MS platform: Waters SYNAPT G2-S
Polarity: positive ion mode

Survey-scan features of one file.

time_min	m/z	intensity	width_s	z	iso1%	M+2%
7.54	492.278	2.9e2	2	-	-	-
7.55	345.279	3.7e2	1	-	-	-
7.55	171.149	3.6e2	3	-	-	-
7.55	447.272	2.8e2	2	-	-	-
7.55	308.708	2.6e2	2	-	-	-
7.55	194.117	2.4e2	1	-	-	-
7.56	503.280	2.5e2	1	-	-	-
7.57	170.130	2.6e2	1	-	-	-
7.57	274.180	2.1e2	2	-	-	-
7.57	491.271	3.6e2	1	-	-	-
7.57	463.244	2.1e2	1	-	-	-
7.58	136.062	2.6e2	3	-	-	-
7.58	558.315	2.2e2	1	-	-	-
7.59	140.002	3.1e2	1	-	-	-
7.59	447.267	3.1e2	3	-	-	-
7.59	634.316	2.1e2	1	-	-	-
7.60	426.133	3.3e2	2	-	-	-
7.61	331.715	2.2e2	1	-	-	-
7.61	274.177	3.0e2	1	-	-	-
7.62	308.705	2.0e2	1	-	-	-
7.62	205.661	2.3e2	1	-	-	-
7.63	447.274	1.9e2	2	-	-	-
7.63	175.626	3.2e2	4	-	-	-
7.63	170.128	2.3e2	4	-	-	-
7.65	448.260	2.1e2	1	-	-	-
7.65	477.265	1.9e2	5	-	-	-
7.65	493.280	2.1e2	4	-	-	-
7.68	274.181	2.3e2	4	-	-	-
7.69	158.997	2.8e2	1	-	-	-
7.70	150.113	2.2e2	5	-	-	-
7.70	447.265	2.1e2	2	-	-	-
7.71	634.317	2.5e2	2	-	-	-
7.72	136.062	2.4e2	1	-	-	-
7.72	205.163	4.3e2	1	-	-	-
7.72	147.011	3.3e2	2	-	-	-
7.74	69.034	3.2e2	1	-	-	-
7.74	331.714	2.6e2	1	-	-	-
7.74	463.245	2.5e2	1	-	-	-
7.75	217.128	2.1e2	1	-	-	-
7.75	492.280	3.8e2	9	-	-	-
7.76	158.997	4.4e2	1	-	-	-
7.76	421.234	2.2e2	2	-	-	-
7.77	274.181	1.9e2	2	-	-	-
7.78	448.261	2.7e2	1	-	-	-
7.78	140.002	2.6e2	3	-	-	-
7.79	176.127	1.9e2	2	-	-	-
7.79	175.625	3.9e2	1	-	-	-
7.79	170.129	3.8e2	1	-	-	-
7.81	171.152	3.1e2	2	-	-	-
7.81	124.040	2.6e2	1	-	-	-
7.82	189.058	2.1e2	2	-	-	-
7.82	308.708	2.2e2	1	-	-	-
7.82	274.180	2.1e2	3	-	-	-
7.83	194.117	2.2e2	2	-	-	-
7.84	448.253	2.9e2	1	-	-	-
7.84	634.315	2.0e2	1	-	-	-
7.84	205.162	4.2e2	1	-	-	-
7.84	331.714	2.1e2	2	-	-	-
7.85	171.112	2.4e2	2	-	-	-
7.85	447.269	2.4e2	2	-	-	-
7.85	140.002	2.3e2	1	-	-	-
7.85	175.625	3.8e2	5	-	-	-
7.85	301.676	1.9e2	1	-	-	-
7.86	104.071	2.4e2	4	-	-	-
7.86	189.058	1.9e2	3	-	-	-
7.87	140.004	2.8e2	4	-	-	-
7.87	205.160	2.1e2	2	-	-	-
7.90	345.285	2.6e2	3	-	-	-
7.90	446.264	3.4e2	2	-	-	-
7.90	448.257	2.0e2	5	-	-	-
7.91	279.092	2.3e2	4	-	-	-
7.93	492.280	2.1e2	2	-	-	-
7.95	447.253	3.8e2	3	-	-	-
7.96	345.281	2.8e2	3	-	-	-
7.96	170.129	2.3e2	3	-	-	-
7.98	205.161	3.0e2	1	-	-	-
7.98	111.092	2.3e2	1	-	-	-
8.01	205.164	2.0e2	2	-	-	-
8.02	205.162	3.4e2	3	-	-	-
8.02	448.256	2.0e2	1	-	-	-
8.02	229.049	4.1e2	4	-	-	-
8.02	147.011	2.1e2	2	-	-	-
8.05	175.624	3.4e2	1	-	-	-
8.07	448.253	2.1e2	1	-	-	-
8.12	448.254	2.4e2	1	-	-	-
8.12	244.645	2.1e2	3	-	-	-
8.12	331.212	1.9e2	1	-	-	-
8.12	274.178	3.2e2	1	-	-	-
8.12	104.071	2.4e2	2	-	-	-
8.12	345.282	3.9e2	1	-	-	-
8.12	150.112	2.2e2	1	-	-	-
8.12	492.279	2.0e2	1	-	-	-
8.14	194.117	2.2e2	1	-	-	-
8.14	171.112	2.4e2	3	-	-	-
8.14	421.237	3.1e2	1	-	-	-
8.14	170.128	2.5e2	2	-	-	-
8.15	279.093	2.5e2	4	-	-	-
8.15	111.092	2.3e2	2	-	-	-
8.15	448.254	3.3e2	4	-	-	-
8.15	150.112	2.5e2	1	-	-	-
8.15	268.102	2.1e2	2	-	-	-
8.16	244.643	3.4e2	1	-	-	-
8.16	175.629	2.0e2	1	-	-	-
8.17	274.181	2.4e2	2	-	-	-
8.17	170.129	2.8e2	1	-	-	-
8.18	331.213	4.2e2	1	2	50	-
8.18	325.210	2.1e2	1	-	-	-
8.18	634.314	2.2e2	3	1	53	-
8.19	446.268	4.3e2	2	-	-	-
8.19	447.271	2.1e2	1	-	-	-
8.19	124.040	2.0e2	1	-	-	-
8.20	292.138	2.2e2	1	-	-	-
8.20	111.093	2.1e2	3	-	-	-
8.20	176.128	2.6e2	2	-	-	-
8.21	345.286	2.6e2	3	-	-	-
8.22	447.272	3.1e2	1	-	-	-
8.22	308.706	2.4e2	3	-	-	-
8.23	194.119	2.3e2	1	-	-	-
8.24	279.093	2.3e2	2	-	-	-
8.24	503.277	2.0e2	3	-	-	-
8.25	477.261	2.2e2	2	-	-	-
8.25	158.997	2.6e2	5	-	-	-
8.25	361.177	1.9e2	4	-	-	-
8.26	331.214	4.2e2	1	-	-	-
8.26	170.128	4.2e2	1	-	-	-
8.26	111.092	2.5e2	2	-	-	-
8.28	331.209	2.4e2	2	-	-	-
8.29	279.093	2.8e2	1	-	-	-
8.29	244.642	2.7e2	1	-	-	-
8.29	274.180	2.5e2	1	-	-	-
8.29	129.103	1.9e2	1	-	-	-
8.29	171.113	2.7e2	1	-	-	-
8.29	448.254	2.8e2	3	-	-	-
8.29	634.314	2.7e2	3	-	-	-
8.29	140.002	2.0e2	3	-	-	-
8.30	365.209	2.0e2	3	-	-	-
8.30	345.284	4.2e2	4	-	-	-
8.33	124.040	2.4e2	3	-	-	-
8.33	244.642	2.0e2	3	-	-	-
8.34	308.708	2.6e2	2	-	-	-
8.35	147.012	3.4e2	2	-	-	-
8.35	345.281	3.4e2	3	-	-	-
8.35	205.159	2.2e2	1	-	-	-
8.36	292.138	2.0e2	2	-	-	-
8.37	147.010	4.2e2	2	-	-	-
8.37	331.213	3.3e2	1	-	-	-
8.37	104.071	2.0e2	1	-	-	-
8.37	111.092	2.6e2	8	-	-	-
8.38	447.270	2.8e2	1	-	-	-
8.38	361.179	2.5e2	1	-	-	-
8.38	463.245	2.2e2	1	-	-	-
8.39	513.308	1.9e2	2	-	-	-
8.40	279.091	2.3e2	2	-	-	-
8.40	421.235	4.4e2	1	-	-	-
8.40	558.314	2.4e2	1	-	-	-
8.41	448.255	3.2e2	3	-	-	-
8.41	244.642	2.2e2	2	-	-	-
8.41	492.277	3.3e2	2	-	-	-
8.42	104.071	2.4e2	2	-	-	-
8.42	170.129	2.5e2	1	-	-	-
8.43	171.149	4.3e2	1	-	-	-
8.43	274.178	3.9e2	1	-	-	-
8.43	158.997	2.9e2	2	-	-	-
8.43	171.113	3.1e2	2	-	-	-
8.44	448.250	1.9e2	5	-	-	-
8.45	492.283	3.0e2	5	-	-	-
8.45	298.108	2.4e2	5	-	-	-
8.46	194.116	2.4e2	2	-	-	-
8.46	192.159	2.3e2	1	-	-	-
8.47	309.209	2.3e2	1	-	-	-
8.47	176.128	2.9e2	2	-	-	-
8.47	279.091	2.1e2	1	-	-	-
8.48	268.178	2.3e2	2	-	-	-
8.48	158.013	2.2e2	1	-	-	-
8.48	140.002	3.0e2	2	-	-	-
8.48	170.130	2.4e2	2	-	-	-
8.48	634.317	2.0e2	2	-	-	-
8.48	365.208	1.9e2	2	-	-	-
8.49	463.251	1.9e2	3	-	-	-
8.49	448.255	3.3e2	1	-	-	-
8.50	331.213	2.8e2	2	-	-	-
8.50	256.100	1.9e2	1	-	-	-
8.51	170.131	2.4e2	3	-	-	-
8.52	125.107	2.1e2	3	-	-	-
8.56	274.180	2.9e2	3	-	-	-
8.56	634.314	2.9e2	4	-	-	-
8.56	492.280	3.2e2	1	-	-	-
8.58	171.149	4.0e2	3	-	-	-
8.59	175.626	3.9e2	2	-	-	-
8.59	158.997	3.0e2	2	-	-	-
8.59	333.145	2.2e2	1	-	-	-
8.60	447.270	2.4e2	3	-	-	-
8.60	268.179	2.0e2	1	-	-	-
8.61	147.011	4.0e2	6	-	-	-
8.61	194.116	3.0e2	1	-	-	-
8.61	448.258	2.2e2	1	-	-	-
8.62	170.129	2.5e2	2	-	-	-
8.62	158.997	2.5e2	4	-	-	-
8.63	448.251	2.5e2	1	-	-	-
8.63	274.180	2.2e2	3	-	-	-
8.63	331.212	3.8e2	2	-	-	-
8.64	104.070	1.9e2	4	-	-	-
8.65	333.144	2.3e2	1	-	-	-
8.66	448.256	2.9e2	1	-	-	-
8.67	175.626	3.9e2	2	-	-	-
8.67	463.243	3.5e2	1	-	-	-
8.67	477.258	1.9e2	1	-	-	-
8.67	122.061	1.9e2	1	-	-	-
8.68	388.178	2.0e2	3	-	-	-
8.68	558.320	2.1e2	2	-	-	-
8.69	448.254	2.6e2	2	-	-	-
8.69	359.163	2.0e2	1	-	-	-
8.69	140.003	2.8e2	3	-	-	-
8.70	361.179	3.0e2	2	-	-	-
8.70	150.113	1.9e2	1	-	-	-
8.70	111.092	2.8e2	2	-	-	-
8.71	331.715	3.0e2	2	-	-	-
8.71	345.283	4.1e2	2	-	-	-
8.71	170.131	2.3e2	1	-	-	-
8.72	171.149	3.9e2	5	-	-	-
8.72	104.071	2.4e2	2	-	-	-
8.72	447.265	2.4e2	3	-	-	-
8.72	308.708	2.0e2	2	-	-	-
8.72	136.062	3.0e2	2	-	-	-
8.72	421.236	2.7e2	1	-	-	-
8.72	477.261	2.0e2	1	-	-	-
8.72	365.212	1.9e2	1	-	-	-
8.73	158.996	2.1e2	3	-	-	-
8.77	171.113	2.2e2	2	-	-	-
8.77	274.180	4.1e2	1	-	-	-
8.77	447.256	3.7e2	2	-	-	-
8.78	331.214	3.4e2	1	2	50	-
8.78	325.212	1.9e2	2	-	-	-
8.78	477.262	2.1e2	1	-	-	-
8.79	171.149	3.5e2	2	-	-	-
8.79	111.092	2.8e2	1	-	-	-
8.79	463.248	2.9e2	1	-	-	-
8.80	361.176	2.1e2	2	-	-	-
8.81	274.179	3.3e2	2	-	-	-
8.81	448.254	3.2e2	2	-	-	-
8.81	189.059	2.3e2	2	-	-	-
8.83	170.128	3.0e2	3	-	-	-
8.83	274.181	2.0e2	1	-	-	-
8.84	331.213	3.2e2	2	-	-	-
8.84	274.178	2.9e2	1	-	-	-
8.85	205.161	3.9e2	2	-	-	-
8.85	634.317	2.1e2	2	-	-	-
8.85	258.115	2.1e2	1	-	-	-
8.86	492.282	3.1e2	2	-	-	-
8.86	194.117	2.3e2	1	-	-	-
8.87	477.262	2.6e2	1	-	-	-
8.88	171.113	2.7e2	1	-	-	-
8.89	279.093	2.1e2	3	-	-	-
8.89	170.129	2.4e2	3	-	-	-
8.89	171.149	4.2e2	2	-	-	-
8.89	158.996	3.5e2	2	-	-	-
8.90	492.276	3.2e2	2	-	-	-
8.90	333.148	2.2e2	1	-	-	-
8.90	634.316	2.4e2	3	-	-	-
8.91	244.642	1.9e2	2	-	-	-
8.92	274.179	4.3e2	1	-	-	-
8.92	205.164	3.5e2	4	-	-	-
8.92	308.710	2.7e2	1	-	-	-
8.92	558.320	2.5e2	1	-	-	-
8.92	170.127	2.9e2	1	-	-	-
8.93	194.117	3.0e2	1	-	-	-
8.94	331.213	3.2e2	2	-	-	-
8.94	150.112	2.1e2	2	-	-	-
8.94	111.092	3.0e2	3	-	-	-
8.94	189.060	2.0e2	2	-	-	-
8.94	446.274	2.5e2	3	-	-	-
8.95	421.235	2.9e2	4	-	-	-
8.95	170.128	3.0e2	3	-	-	-
8.96	492.279	3.0e2	3	-	-	-
8.96	345.281	3.7e2	7	-	-	-
8.96	176.127	2.1e2	5	-	-	-
8.96	104.071	2.0e2	4	-	-	-
8.99	158.997	3.6e2	3	-	-	-
9.00	171.150	3.6e2	3	-	-	-
9.00	448.259	2.9e2	2	-	-	-
9.02	331.213	2.8e2	4	-	-	-
9.02	158.997	2.6e2	1	-	-	-
9.02	463.243	2.2e2	1	-	-	-
9.02	477.259	2.0e2	3	-	-	-
9.03	448.254	3.2e2	2	-	-	-
9.03	111.092	3.0e2	1	-	-	-
9.04	345.280	3.6e2	1	-	-	-
9.04	189.058	2.1e2	1	-	-	-
9.05	244.643	2.3e2	2	-	-	-
9.05	291.134	2.7e2	3	-	-	-
9.05	150.113	2.4e2	2	-	-	-
9.05	345.284	4.0e2	1	-	-	-
9.06	296.092	1.9e2	3	-	-	-
9.06	170.127	3.3e2	3	-	-	-
9.06	104.072	2.0e2	1	-	-	-
9.07	158.996	2.6e2	3	-	-	-
9.08	175.624	4.4e2	3	-	-	-
9.09	491.282	3.4e2	3	-	-	-
9.09	274.177	2.7e2	1	-	-	-
9.09	147.012	2.4e2	2	-	-	-
9.10	493.282	1.9e2	3	-	-	-
9.10	448.254	3.9e2	1	-	-	-
9.10	477.260	2.8e2	3	-	-	-
9.11	175.626	4.0e2	3	-	-	-
9.11	421.236	2.9e2	1	-	-	-
9.12	492.280	2.0e2	1	-	-	-
9.12	463.247	2.3e2	2	-	-	-
9.13	136.062	2.5e2	1	-	-	-
9.13	331.213	3.2e2	2	2	56	-
9.13	158.997	2.1e2	2	-	-	-
9.13	361.179	2.0e2	2	-	-	-
9.14	308.707	2.3e2	1	-	-	-
9.15	492.279	2.7e2	1	-	-	-
9.15	421.238	2.6e2	1	-	-	-
9.16	104.071	2.3e2	2	-	-	-
9.17	111.091	2.2e2	3	-	-	-
9.21	125.107	2.0e2	9	-	-	-
9.21	158.997	3.3e2	4	-	-	-
9.22	140.002	3.8e2	3	-	-	-
9.22	345.283	3.7e2	4	-	-	-
9.22	447.270	4.0e2	1	-	-	-
9.23	171.112	3.8e2	1	-	-	-
9.23	111.092	3.0e2	2	-	-	-
9.23	446.262	3.0e2	3	-	-	-
9.23	448.257	2.6e2	1	-	-	-
9.24	147.010	4.3e2	2	-	-	-
9.24	331.212	2.5e2	1	-	-	-
9.24	194.117	2.4e2	2	-	-	-
9.24	634.314	3.5e2	1	-	-	-
9.24	279.092	2.3e2	3	-	-	-
9.26	194.119	2.9e2	1	-	-	-
9.27	448.248	2.2e2	1	-	-	-
9.27	347.160	2.1e2	2	-	-	-
9.27	492.283	2.3e2	1	-	-	-
9.28	147.010	4.5e2	3	-	-	-
9.28	331.215	3.3e2	1	-	-	-
9.28	125.108	2.1e2	2	-	-	-
9.29	136.061	2.1e2	2	-	-	-
9.29	279.092	2.4e2	4	-	-	-
9.30	111.092	3.1e2	1	-	-	-
9.30	558.318	2.0e2	3	-	-	-
9.30	129.103	2.0e2	1	-	-	-
9.30	477.266	2.0e2	1	-	-	-
9.31	170.129	3.1e2	1	-	-	-
9.31	308.235	2.0e2	1	-	-	-
9.31	205.663	2.7e2	2	-	-	-
9.31	104.071	2.6e2	1	-	-	-
9.32	274.179	2.5e2	2	-	-	-
9.32	187.125	2.2e2	1	-	-	-
9.32	432.201	2.2e2	1	-	-	-
9.32	136.062	2.4e2	2	-	-	-
9.34	229.052	4.2e2	2	-	-	-
9.35	558.319	1.9e2	2	-	-	-
9.36	333.147	1.9e2	5	-	-	-
9.36	175.626	4.1e2	5	-	-	-
9.37	147.013	1.9e2	2	-	-	-
9.37	150.113	2.2e2	1	-	-	-
9.38	194.117	2.4e2	2	-	-	-
9.38	274.178	2.8e2	1	-	-	-
9.38	388.179	2.4e2	1	-	-	-
9.38	189.057	2.2e2	4	-	-	-
9.38	492.275	2.3e2	2	-	-	-
9.39	121.099	2.4e2	3	-	-	-
9.39	140.002	3.3e2	2	-	-	-
9.43	296.093	2.7e2	1	-	-	-
9.43	325.209	2.3e2	3	-	-	-
9.43	171.113	2.6e2	3	-	-	-
9.44	292.138	2.0e2	1	-	-	-
9.44	177.128	1.9e2	1	-	-	-
9.44	205.663	2.7e2	4	-	-	-
9.45	136.062	2.5e2	1	-	-	-
9.45	140.002	3.7e2	1	-	-	-
9.45	170.129	2.8e2	1	-	-	-
9.45	447.270	2.4e2	2	-	-	-
9.46	331.212	3.9e2	1	-	-	-
9.46	104.072	2.2e2	1	-	-	-
9.46	279.095	2.1e2	1	-	-	-
9.47	274.177	2.1e2	2	-	-	-
9.47	477.261	2.5e2	3	-	-	-
9.47	463.245	2.4e2	1	-	-	-
9.48	158.996	2.8e2	4	-	-	-
9.48	205.159	3.6e2	1	-	-	-
9.48	492.278	3.0e2	3	-	-	-
9.48	175.626	4.4e2	2	-	-	-
9.49	345.282	3.2e2	5	-	-	-
9.49	150.114	2.5e2	1	-	-	-
9.50	365.210	1.9e2	3	-	-	-
9.50	170.129	2.9e2	1	-	-	-
9.51	492.274	2.5e2	2	-	-	-
9.51	268.103	2.3e2	1	-	-	-
9.52	171.113	2.5e2	3	-	-	-
9.52	361.177	2.0e2	1	-	-	-
9.52	194.117	3.0e2	2	-	-	-
9.52	189.058	2.0e2	3	-	-	-
9.53	558.316	2.4e2	3	-	-	-
9.53	158.013	2.0e2	2	-	-	-
9.54	308.708	2.0e2	2	-	-	-
9.55	170.129	2.8e2	3	-	-	-
9.55	176.127	2.2e2	2	-	-	-
9.56	421.235	3.2e2	3	-	-	-
